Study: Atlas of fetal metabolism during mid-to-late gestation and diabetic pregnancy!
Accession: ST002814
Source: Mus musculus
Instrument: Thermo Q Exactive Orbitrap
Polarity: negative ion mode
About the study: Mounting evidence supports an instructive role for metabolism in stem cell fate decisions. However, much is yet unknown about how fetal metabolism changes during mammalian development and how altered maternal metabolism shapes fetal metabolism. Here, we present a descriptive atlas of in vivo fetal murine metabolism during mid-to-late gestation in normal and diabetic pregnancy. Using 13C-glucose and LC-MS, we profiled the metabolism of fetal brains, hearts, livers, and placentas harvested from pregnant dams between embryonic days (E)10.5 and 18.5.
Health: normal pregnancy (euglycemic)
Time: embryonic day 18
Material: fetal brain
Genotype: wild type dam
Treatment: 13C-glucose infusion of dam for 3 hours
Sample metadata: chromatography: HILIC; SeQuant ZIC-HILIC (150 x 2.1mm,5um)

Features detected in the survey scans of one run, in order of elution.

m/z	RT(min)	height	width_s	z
167.0162	3.83	5.9e4	35	-
355.0245	3.83	4.2e4	22	-
407.1098	3.83	3.3e4	22	-
185.0125	3.83	3.0e4	52	-
227.9914	3.83	3.0e4	35	-
251.0779	3.83	2.8e4	45	-
443.9559	3.83	2.5e4	35	-
147.0649	3.83	2.2e4	97	-
170.0194	3.83	2.1e4	38	-
383.1122	3.83	1.9e4	19	-
182.9807	3.83	1.8e4	85	-
333.0426	3.83	1.7e4	13	-
200.0022	3.83	1.7e4	132	-
378.0101	3.83	1.5e4	16	-
430.0952	3.83	1.3e4	22	-
127.0135	3.83	1.2e4	100	-
94.9823	3.83	1.1e4	25	-
163.0601	3.83	1.1e4	45	-
93.9711	3.83	1.1e4	16	-
218.1261	3.83	9.9e3	29	-
216.0867	3.88	1.3e5	51	-
166.0744	3.88	7.5e4	35	-
166.0398	3.88	6.7e4	39	-
164.0568	3.88	5.9e4	38	-
181.0258	3.88	2.4e4	48	-
100.0026	3.88	1.9e4	45	-
203.1028	3.88	1.6e4	38	-
182.9809	3.88	1.6e4	25	-
106.9793	3.88	1.4e4	25	-
142.0859	3.88	1.2e4	26	-
269.2117	3.88	1.1e4	26	-
182.8982	3.94	1.1e5	32	-
79.9555	3.94	9.4e4	38	-
417.9596	3.94	4.9e4	45	-
184.8927	3.94	3.7e4	174	-
193.0810	3.94	3.6e4	45	-
142.0496	3.94	3.3e4	282	-
400.1604	3.94	3.0e4	16	-
105.0453	3.94	2.3e4	29	-
370.9541	3.94	2.3e4	71	-
203.0315	3.94	2.2e4	29	-
72.9917	3.94	1.9e4	32	-
139.0499	3.94	1.8e4	29	-
260.1286	3.94	1.7e4	171	-
118.9028	3.94	1.2e4	104	-
204.0325	3.94	1.1e4	16	-
165.9595	3.99	9.1e4	13	-
166.0109	3.99	6.0e4	26	-
164.0149	3.99	4.4e4	26	-
135.0437	3.99	4.0e4	48	-
183.0417	3.99	3.0e4	42	-
150.0217	3.99	2.9e4	42	-
340.0332	3.99	2.9e4	42	-
166.0074	3.99	2.6e4	29	-
184.9517	3.99	2.6e4	116	-
379.1712	3.99	2.4e4	16	-
99.0072	3.99	2.4e4	38	-
164.0651	3.99	2.3e4	13	-
301.1397	3.99	2.1e4	90	-
250.0747	3.99	2.0e4	38	-
236.1728	3.99	1.2e4	91	-
89.0003	4.04	1.5e5	9	-
462.1722	4.04	6.4e4	22	-
165.9959	4.04	6.2e4	19	-
163.0388	4.04	2.8e4	29	-
340.9823	4.04	2.7e4	38	-
351.1316	4.04	1.9e4	19	-
327.0843	4.04	1.8e4	48	-
118.0213	4.04	1.8e4	105	-
341.9883	4.04	1.6e4	35	-
129.9989	4.04	1.5e4	146	-
181.1147	4.04	1.4e4	22	-
124.0059	4.04	1.4e4	52	-
298.1053	4.04	1.1e4	22	-
296.0992	4.09	7.3e4	42	-
147.0438	4.09	5.7e4	26	-
111.0074	4.09	4.5e4	75	-
454.1487	4.09	4.0e4	32	-
164.1275	4.09	3.2e4	29	-
248.0534	4.09	2.2e4	25	-
425.0122	4.09	2.1e4	32	-
327.0228	4.09	2.1e4	16	-
220.1460	4.09	1.8e4	285	-
411.1079	4.09	1.6e4	35	-
440.0969	4.09	1.4e4	22	-
89.0111	4.15	1.9e5	13	-
433.0723	4.15	8.0e4	39	1
350.1084	4.15	7.0e4	45	-
265.0435	4.15	6.1e4	32	-
425.1192	4.15	5.2e4	32	1
166.0244	4.15	4.9e4	16	-
110.0345	4.15	3.5e4	55	-
166.0310	4.15	3.2e4	29	-
410.1556	4.15	2.7e4	19	-
392.1376	4.15	2.2e4	26	-
164.0340	4.15	1.8e4	45	-
305.0871	4.15	1.7e4	26	-
199.0370	4.15	1.6e4	32	-
221.1812	4.15	1.3e4	88	-
286.0673	4.15	1.1e4	16	-
